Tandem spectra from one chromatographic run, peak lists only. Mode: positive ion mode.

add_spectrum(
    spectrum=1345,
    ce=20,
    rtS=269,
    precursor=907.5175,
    peakList=[(541.208, 11), (542.203, 4), (569.202, 100), (570.205, 51), (571.200, 24), (597.198, 33), (598.199, 17), (599.196, 6), (599.218, 2), (600.221, 2), (601.225, 5), (602.230, 3), (628.220, 21), (629.222, 81), (630.223, 44), (631.222, 17), (907.520, 29)]
)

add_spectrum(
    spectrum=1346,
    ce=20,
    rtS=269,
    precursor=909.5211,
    peakList=[(541.201, 10), (542.226, 5), (569.200, 79), (570.203, 100), (571.204, 50), (572.201, 14), (597.194, 20), (598.199, 30), (599.202, 17), (600.203, 5), (601.222, 7), (628.216, 14), (629.218, 67), (630.225, 80), (631.224, 46), (632.227, 13), (907.524, 9), (909.524, 21)]
)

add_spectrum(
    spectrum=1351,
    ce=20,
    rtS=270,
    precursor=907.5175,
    peakList=[(541.201, 9), (541.223, 2), (542.210, 4), (569.201, 100), (570.204, 58), (571.184, 5), (571.207, 21), (596.193, 4), (597.194, 36), (598.195, 18), (599.201, 7), (601.221, 3), (602.232, 3), (628.214, 18), (629.222, 83), (630.225, 52), (631.222, 21), (907.514, 34)]
)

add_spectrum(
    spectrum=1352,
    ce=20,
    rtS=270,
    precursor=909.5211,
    peakList=[(496.161, 6), (541.205, 13), (569.202, 99), (570.203, 100), (571.199, 56), (572.208, 22), (597.197, 35), (598.195, 30), (599.192, 13), (600.197, 7), (602.230, 8), (628.218, 13), (629.219, 85), (630.223, 96), (631.226, 47), (632.225, 19), (907.516, 13), (909.526, 29)]
)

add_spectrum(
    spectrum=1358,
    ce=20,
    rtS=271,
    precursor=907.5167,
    peakList=[(541.190, 6), (541.210, 5), (542.205, 5), (569.200, 100), (570.205, 53), (571.201, 19), (596.189, 3), (597.197, 27), (598.200, 18), (599.184, 4), (599.214, 3), (602.229, 3), (628.213, 22), (629.221, 71), (630.220, 39), (631.182, 3), (631.221, 17), (907.518, 22)]
)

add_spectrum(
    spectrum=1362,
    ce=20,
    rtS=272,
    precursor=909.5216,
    peakList=[(541.210, 5), (542.198, 5), (569.204, 72), (570.201, 100), (571.202, 45), (572.200, 7), (597.191, 26), (598.199, 22), (599.200, 19), (628.207, 15), (629.208, 54), (629.237, 30), (630.223, 68), (631.222, 45), (632.203, 10), (632.237, 12), (907.515, 13), (909.516, 31)]
)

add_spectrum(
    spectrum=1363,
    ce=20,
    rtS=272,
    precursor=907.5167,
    peakList=[(495.171, 4), (541.206, 9), (542.210, 6), (569.202, 100), (570.200, 58), (571.203, 23), (572.220, 3), (597.196, 36), (598.203, 15), (599.183, 5), (599.214, 3), (601.233, 5), (628.212, 31), (629.222, 86), (630.224, 56), (631.217, 25), (888.551, 4), (907.523, 27)]
)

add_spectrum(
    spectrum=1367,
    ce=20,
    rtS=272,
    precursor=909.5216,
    peakList=[(541.206, 13), (569.200, 78), (570.205, 97), (571.198, 42), (572.170, 11), (572.196, 35), (597.198, 35), (598.207, 21), (599.181, 9), (601.199, 8), (629.184, 13), (629.207, 41), (629.237, 28), (630.222, 100), (631.214, 52), (631.231, 23), (632.222, 17), (909.516, 16)]
)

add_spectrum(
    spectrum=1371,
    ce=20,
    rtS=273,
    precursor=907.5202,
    peakList=[(541.206, 7), (541.225, 6), (565.288, 6), (569.202, 100), (570.206, 64), (571.202, 33), (571.230, 7), (597.199, 31), (598.175, 19), (598.201, 11), (598.322, 5), (598.343, 5), (601.235, 6), (628.210, 30), (629.223, 80), (630.215, 44), (631.221, 13), (907.509, 24)]
)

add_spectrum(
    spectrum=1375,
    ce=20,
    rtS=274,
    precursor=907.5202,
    peakList=[(301.148, 8), (495.152, 25), (567.287, 5), (569.198, 100), (570.176, 15), (570.201, 22), (570.224, 17), (571.196, 33), (572.207, 9), (597.170, 10), (597.204, 18), (598.194, 22), (616.126, 11), (628.198, 17), (628.227, 20), (629.220, 96), (630.222, 67), (631.222, 21)]
)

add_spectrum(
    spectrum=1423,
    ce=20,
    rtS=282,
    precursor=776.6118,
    peakList=[(184.073, 28), (262.250, 5), (280.255, 5), (280.268, 3), (298.270, 9), (646.607, 4), (664.620, 100), (665.626, 56), (666.620, 16), (667.637, 4)]
)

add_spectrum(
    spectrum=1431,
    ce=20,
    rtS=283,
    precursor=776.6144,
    peakList=[(184.073, 13), (245.225, 2), (262.247, 5), (280.263, 7), (298.272, 7), (646.608, 5), (664.619, 100), (665.628, 45), (666.635, 10)]
)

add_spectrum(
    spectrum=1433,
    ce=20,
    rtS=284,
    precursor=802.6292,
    peakList=[(116.079, 4), (119.086, 2), (139.151, 6), (156.870, 3), (233.237, 6), (262.252, 9), (263.240, 3), (280.257, 5), (280.274, 3), (281.265, 3), (298.274, 7), (340.295, 5), (673.618, 3), (690.601, 15), (690.635, 100), (691.582, 3), (691.644, 80), (692.659, 7)]
)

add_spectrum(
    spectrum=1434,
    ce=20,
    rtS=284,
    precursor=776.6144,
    peakList=[(184.073, 15), (262.249, 4), (262.264, 2), (280.256, 6), (280.270, 3), (298.274, 9), (646.618, 6), (647.615, 4), (664.621, 100), (665.623, 53), (666.628, 10)]
)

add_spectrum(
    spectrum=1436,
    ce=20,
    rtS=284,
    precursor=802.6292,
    peakList=[(122.089, 8), (184.068, 3), (184.080, 4), (262.249, 5), (280.264, 3), (298.272, 2), (339.296, 4), (340.290, 4), (406.393, 3), (604.539, 5), (672.642, 3), (673.633, 2), (690.630, 100), (691.640, 52), (691.715, 3), (692.651, 10), (784.659, 3), (802.635, 2)]
)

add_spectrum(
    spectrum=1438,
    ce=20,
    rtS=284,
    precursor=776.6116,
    peakList=[(184.073, 14), (262.251, 4), (280.255, 4), (280.264, 8), (281.257, 3), (298.270, 9), (299.278, 2), (381.263, 2), (646.617, 4), (664.623, 100), (664.680, 3), (665.624, 50), (666.626, 14)]
)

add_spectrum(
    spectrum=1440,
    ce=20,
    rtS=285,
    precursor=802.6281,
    peakList=[(177.056, 3), (184.072, 3), (280.265, 9), (298.260, 8), (298.282, 3), (340.296, 3), (476.395, 7), (494.428, 5), (672.623, 11), (673.630, 4), (682.022, 7), (690.589, 15), (690.649, 100), (690.793, 3), (691.635, 46), (692.650, 28), (702.524, 5), (802.638, 3)]
)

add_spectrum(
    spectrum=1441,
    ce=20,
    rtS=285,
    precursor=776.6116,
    peakList=[(184.074, 15), (262.253, 3), (280.263, 9), (298.269, 7), (298.286, 2), (299.280, 2), (646.621, 6), (647.598, 2), (664.623, 100), (665.621, 52), (666.602, 4), (666.631, 8)]
)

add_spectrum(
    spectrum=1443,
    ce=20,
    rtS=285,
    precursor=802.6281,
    peakList=[(107.083, 6), (184.078, 9), (189.158, 3), (245.233, 3), (280.265, 5), (299.263, 4), (299.279, 4), (340.299, 5), (406.389, 3), (435.393, 4), (437.689, 4), (672.616, 10), (673.627, 5), (690.636, 100), (690.666, 26), (691.638, 85), (692.633, 20), (704.445, 3)]
)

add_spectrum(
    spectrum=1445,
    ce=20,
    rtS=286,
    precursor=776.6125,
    peakList=[(184.071, 14), (262.244, 3), (263.241, 4), (280.254, 2), (280.267, 5), (298.278, 8), (299.277, 2), (664.621, 100), (665.620, 49), (666.632, 12)]
)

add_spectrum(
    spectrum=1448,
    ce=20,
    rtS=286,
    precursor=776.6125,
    peakList=[(184.027, 2), (184.075, 15), (262.250, 5), (280.269, 5), (298.264, 4), (298.278, 4), (646.613, 6), (647.613, 2), (664.622, 100), (665.623, 46), (666.607, 3), (666.634, 6), (776.605, 3)]
)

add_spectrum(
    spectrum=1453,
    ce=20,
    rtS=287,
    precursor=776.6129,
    peakList=[(184.068, 15), (184.077, 29), (246.229, 4), (262.249, 8), (262.264, 2), (263.240, 2), (280.264, 8), (298.268, 15), (299.264, 3), (447.453, 5), (646.608, 9), (647.617, 3), (664.619, 100), (664.644, 29), (665.624, 67), (666.608, 5), (666.633, 11), (759.587, 5)]
)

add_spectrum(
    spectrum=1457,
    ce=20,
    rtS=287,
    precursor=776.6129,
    peakList=[(184.074, 40), (185.077, 2), (262.254, 4), (263.220, 3), (280.261, 8), (298.275, 8), (646.596, 4), (646.627, 2), (648.612, 2), (664.622, 100), (665.624, 59), (666.630, 12)]
)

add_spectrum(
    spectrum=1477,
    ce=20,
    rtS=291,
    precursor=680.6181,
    peakList=[(121.099, 12), (123.116, 9), (133.102, 9), (245.223, 10), (250.247, 10), (262.258, 50), (263.229, 13), (280.257, 13), (280.273, 15), (298.262, 13), (598.607, 10), (644.560, 12), (645.596, 17), (662.600, 100), (662.630, 40), (663.603, 41), (663.656, 9), (664.616, 12)]
)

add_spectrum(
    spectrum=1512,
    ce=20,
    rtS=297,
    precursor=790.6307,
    peakList=[(184.069, 11), (184.083, 8), (262.256, 5), (263.245, 3), (280.264, 6), (298.280, 3), (643.632, 2), (660.642, 4), (678.603, 17), (678.641, 100), (679.643, 31), (680.631, 3), (680.653, 3), (681.642, 2), (772.590, 5)]
)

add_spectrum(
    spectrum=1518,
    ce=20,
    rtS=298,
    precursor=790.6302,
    peakList=[(135.105, 4), (164.150, 3), (176.221, 5), (184.075, 41), (245.227, 7), (262.253, 6), (280.263, 13), (298.273, 7), (642.591, 3), (660.625, 4), (660.649, 3), (678.629, 100), (678.660, 28), (679.646, 59), (679.773, 3), (680.634, 12), (680.670, 8), (768.523, 4)]
)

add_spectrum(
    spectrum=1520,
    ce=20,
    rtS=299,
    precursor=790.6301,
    peakList=[(114.072, 5), (184.077, 36), (185.081, 3), (186.087, 4), (251.263, 4), (262.255, 11), (263.252, 6), (280.268, 10), (298.282, 6), (332.852, 3), (454.427, 4), (660.635, 7), (661.619, 4), (678.630, 100), (678.656, 78), (679.645, 85), (680.643, 4), (680.667, 3)]
)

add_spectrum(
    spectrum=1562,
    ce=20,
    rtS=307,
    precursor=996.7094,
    peakList=[(121.101, 25), (147.120, 16), (149.128, 16), (159.126, 24), (215.182, 28), (233.196, 59), (234.202, 48), (259.212, 16), (263.192, 16), (307.230, 70), (308.234, 22), (333.245, 16), (335.241, 18), (335.261, 100), (567.431, 43), (567.457, 28), (585.461, 53), (586.446, 17)]
)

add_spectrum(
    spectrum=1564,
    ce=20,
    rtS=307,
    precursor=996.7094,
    peakList=[(109.106, 23), (121.096, 29), (133.102, 34), (135.120, 48), (187.121, 27), (212.932, 38), (215.180, 36), (215.189, 28), (233.192, 38), (261.224, 24), (307.226, 87), (335.263, 100), (336.262, 36), (359.228, 24), (395.247, 33), (567.444, 65), (585.451, 84), (586.442, 31)]
)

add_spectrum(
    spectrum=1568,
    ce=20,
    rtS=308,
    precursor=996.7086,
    peakList=[(109.101, 16), (121.103, 31), (149.131, 19), (215.186, 43), (231.178, 16), (233.194, 24), (259.204, 16), (307.227, 100), (335.256, 71), (336.266, 15), (395.243, 21), (503.361, 22), (567.454, 17), (568.416, 13), (585.440, 32), (585.470, 21), (586.452, 26), (996.707, 69)]
)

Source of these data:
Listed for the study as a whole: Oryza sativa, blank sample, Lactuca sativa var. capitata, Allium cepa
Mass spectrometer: Waters Xevo G2 Q-Tof
This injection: organism: Eutrema japonicum; tissue: leaf, stem
Study: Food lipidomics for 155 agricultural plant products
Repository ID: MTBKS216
